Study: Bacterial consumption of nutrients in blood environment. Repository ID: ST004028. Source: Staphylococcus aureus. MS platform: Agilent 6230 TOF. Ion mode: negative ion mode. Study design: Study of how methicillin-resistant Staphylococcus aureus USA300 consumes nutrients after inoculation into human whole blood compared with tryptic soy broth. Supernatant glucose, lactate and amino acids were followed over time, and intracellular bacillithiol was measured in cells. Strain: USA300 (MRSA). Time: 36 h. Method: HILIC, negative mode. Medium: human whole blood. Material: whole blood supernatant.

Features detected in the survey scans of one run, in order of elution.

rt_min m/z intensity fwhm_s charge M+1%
12.92 321.205 3.4e4 8 1 19
12.92 324.928 2.6e4 33 - -
12.92 206.962 1.1e4 6 - -
12.92 394.897 9.7e3 50 - -
12.92 360.914 9.5e3 90 - -
12.92 348.224 7.2e3 10 - -
12.92 456.862 6.5e3 33 - -
12.94 308.933 3.0e4 72 - -
12.94 299.931 1.4e4 33 - -
12.94 1021.670 1.2e4 13 - -
12.94 399.221 1.2e4 8 - -
12.94 440.882 1.0e4 9 - -
12.94 315.924 6.4e3 56 - -
12.96 276.945 1.6e4 47 - -
12.96 224.944 1.6e4 49 - -
12.96 136.862 1.0e4 274 - -
12.96 246.944 6.3e3 11 - -
12.97 300.925 3.6e4 51 - -
12.97 342.926 1.5e4 51 - -
12.97 392.900 1.0e4 37 - -
12.97 398.895 7.5e3 54 - -
12.97 236.963 7.2e3 7 - -
12.97 416.894 7.1e3 13 - -
12.99 194.959 1.8e4 6 - -
12.99 358.922 1.2e4 31 - -
12.99 376.908 1.1e4 100 - -
13.01 1038.016 7.9e3 5 - -
13.01 262.931 7.3e3 13 - -
13.01 346.908 6.5e3 14 - -
13.02 302.919 1.3e4 73 - -
13.02 258.926 9.2e3 33 - -
13.02 175.969 7.4e3 37 - -
13.02 301.924 7.2e3 35 - -
13.02 190.942 6.9e3 12 - -
13.04 283.935 1.0e4 88 - -
13.04 400.903 8.3e3 70 - -
13.04 294.933 6.2e3 8 - -
13.06 362.913 7.8e3 32 - -
13.06 344.921 6.6e3 10 - -
13.07 410.898 8.4e3 9 - -
13.12 111.880 1.2e4 11 - -
13.12 388.881 7.1e3 8 - -
13.14 283.005 2.6e4 156 - -
13.14 232.938 1.3e4 8 - -
13.17 416.900 7.6e3 51 - -
13.19 137.005 8.2e3 58 - -
13.21 90.148 1.4e4 7 - -
13.22 175.970 8.2e3 7 - -
13.22 1038.008 8.2e3 20 - -
13.24 284.007 6.3e3 39 - -
13.26 296.961 7.9e3 6 - -
13.27 281.940 7.1e3 13 - -
13.27 322.916 6.7e3 51 - -
13.27 198.965 6.7e3 21 - -
13.29 217.016 7.9e3 16 - -
13.29 370.901 6.9e3 34 - -
13.31 232.933 1.2e4 28 - -
13.31 235.943 1.2e4 15 - -
13.31 299.931 7.8e3 24 - -
13.32 358.916 9.8e3 94 - -
13.32 276.942 7.3e3 15 - -
13.32 432.872 7.2e3 35 - -
13.34 1022.564 9.2e3 10 - -
13.36 414.882 8.6e3 53 - -
13.37 374.913 1.1e4 23 - -
13.37 289.943 6.7e3 30 - -
13.37 91.655 6.6e3 7 - -
13.37 368.904 6.4e3 21 - -
13.39 296.953 7.3e3 21 - -
13.41 285.916 8.4e3 36 - -
13.41 292.933 6.2e3 8 - -
13.42 252.943 6.3e3 12 - -
13.44 235.947 1.5e4 18 - -
13.44 217.020 7.2e3 4 - -
13.44 456.857 6.9e3 9 - -
13.44 474.860 6.9e3 36 - -
13.44 362.906 6.5e3 10 - -
13.44 190.940 6.3e3 12 - -
13.46 1037.999 9.3e3 29 - -
13.49 205.958 8.0e3 74 - -
13.49 368.901 7.3e3 14 - -
13.51 374.908 1.1e4 9 - -
13.52 220.959 1.1e4 41 - -
13.52 360.907 7.1e3 19 - -
13.52 276.940 6.5e3 28 - -
13.54 335.898 7.9e3 37 - -
13.54 137.008 6.4e3 9 - -
13.56 211.968 1.6e4 116 - -
13.56 240.940 8.9e3 26 - -
13.56 335.895 8.7e3 49 - -
13.57 281.007 1.3e4 141 - -
13.57 190.934 7.5e3 9 - -
13.61 392.899 1.1e4 98 - -
13.61 296.946 7.1e3 18 - -
13.62 209.970 2.2e4 112 - -
13.62 374.910 9.8e3 90 - -
13.62 258.925 8.6e3 24 - -
13.62 206.964 6.7e3 16 - -
13.64 231.957 8.4e3 19 - -
13.64 338.900 6.3e3 34 - -
13.66 285.913 9.8e3 158 - -
13.66 344.988 6.9e3 65 - -
13.67 394.903 1.0e4 45 - -
13.69 236.956 6.3e3 9 - -
13.71 388.884 8.8e3 44 - -
13.71 1038.015 8.3e3 10 - -
13.72 193.940 1.0e4 47 - -
13.72 408.896 9.6e3 63 - -
13.74 196.947 1.4e4 34 - -
13.74 206.967 7.0e3 13 - -
13.74 143.982 7.0e3 66 - -
13.76 235.034 7.1e3 21 - -
13.77 358.910 6.5e3 7 - -
13.79 232.927 1.6e4 46 - -
13.79 198.964 1.1e4 128 - -
13.81 392.895 8.5e3 11 - -
13.81 362.905 7.1e3 23 - -
13.81 322.913 6.8e3 13 - -
13.82 216.941 8.2e3 31 - -
13.86 370.899 7.7e3 20 - -
13.86 340.920 6.5e3 5 - -
13.86 171.064 6.5e3 91 - -
13.87 482.864 6.9e3 82 - -
13.89 236.956 6.6e3 7 - -
13.91 90.146 1.4e4 16 - -
13.91 326.911 8.5e3 81 - -
13.91 508.850 6.6e3 32 - -
13.91 398.903 6.4e3 10 - -
13.92 266.956 7.2e3 10 - -
13.92 360.906 6.4e3 18 - -
13.96 206.962 7.8e3 5 - -
13.96 231.954 7.5e3 9 - -
13.96 362.900 6.9e3 8 - -
13.99 322.918 6.8e3 12 - -
13.99 340.920 6.5e3 43 - -
14.01 388.880 8.5e3 9 - -
14.01 131.957 6.6e3 51 - -
14.02 190.932 9.0e3 47 - -
14.02 335.899 8.7e3 42 - -
14.02 206.966 7.4e3 7 - -
14.02 205.961 7.2e3 71 - -
14.02 231.956 7.2e3 13 - -
14.02 318.925 7.0e3 9 - -
14.04 358.912 7.0e3 9 - -
14.07 193.940 1.0e4 26 - -
14.09 306.930 1.0e4 59 - -
14.16 284.936 1.1e4 8 - -
14.17 137.006 8.0e3 14 - -
14.21 216.941 8.0e3 9 - -
14.21 1037.997 7.7e3 19 - -
14.21 400.901 7.0e3 32 - -
14.22 324.921 7.6e3 13 - -
14.24 250.957 1.1e4 9 - -
14.24 414.882 8.9e3 58 - -
14.24 302.914 8.6e3 37 - -
14.24 331.920 6.6e3 114 - -
14.29 284.933 1.0e4 17 - -
14.29 294.948 6.6e3 10 - -
14.31 368.901 7.7e3 52 - -
14.31 318.926 7.2e3 17 - -
14.32 1021.658 1.3e4 8 - -
14.32 388.886 7.7e3 18 - -
14.34 231.957 7.2e3 37 - -
14.34 656.881 6.4e3 56 - -
14.34 236.951 6.3e3 26 - -
14.41 90.150 1.4e4 31 - -
14.44 296.946 1.2e4 23 - -
14.46 362.904 7.3e3 9 - -
14.47 135.970 7.7e3 154 - -
14.49 250.960 1.1e4 14 - -
14.49 217.019 8.9e3 105 - -
14.51 318.929 7.2e3 15 - -
14.51 1023.556 6.7e3 17 - -
14.54 164.929 3.1e4 240 - -
14.54 368.897 7.9e3 24 - -
14.56 1038.005 8.6e3 14 - -
14.56 430.870 6.4e3 8 - -
14.57 157.008 1.3e4 172 - -
14.59 160.970 7.5e3 10 - -
14.59 358.916 7.3e3 9 - -
14.59 319.898 6.2e3 82 - -
14.61 166.924 1.2e4 278 - -
14.61 98.970 1.1e4 93 - -
14.61 335.902 7.4e3 19 - -
14.64 408.895 9.8e3 47 - -
14.66 308.930 1.0e4 66 - -
14.66 175.969 9.1e3 67 - -
14.71 366.922 7.0e3 7 - -
14.71 262.926 6.4e3 41 - -
14.72 103.976 2.2e4 165 - -
14.72 90.143 1.4e4 5 - -
14.72 175.965 7.1e3 9 - -
14.74 236.950 6.5e3 12 - -
14.76 232.924 1.5e4 19 - -
14.76 137.006 7.7e3 159 - -
14.77 222.949 9.8e3 44 - -
14.81 338.902 6.7e3 31 - -
14.82 284.934 9.8e3 30 - -
14.82 216.938 9.7e3 28 - -
14.82 388.884 8.4e3 35 - -
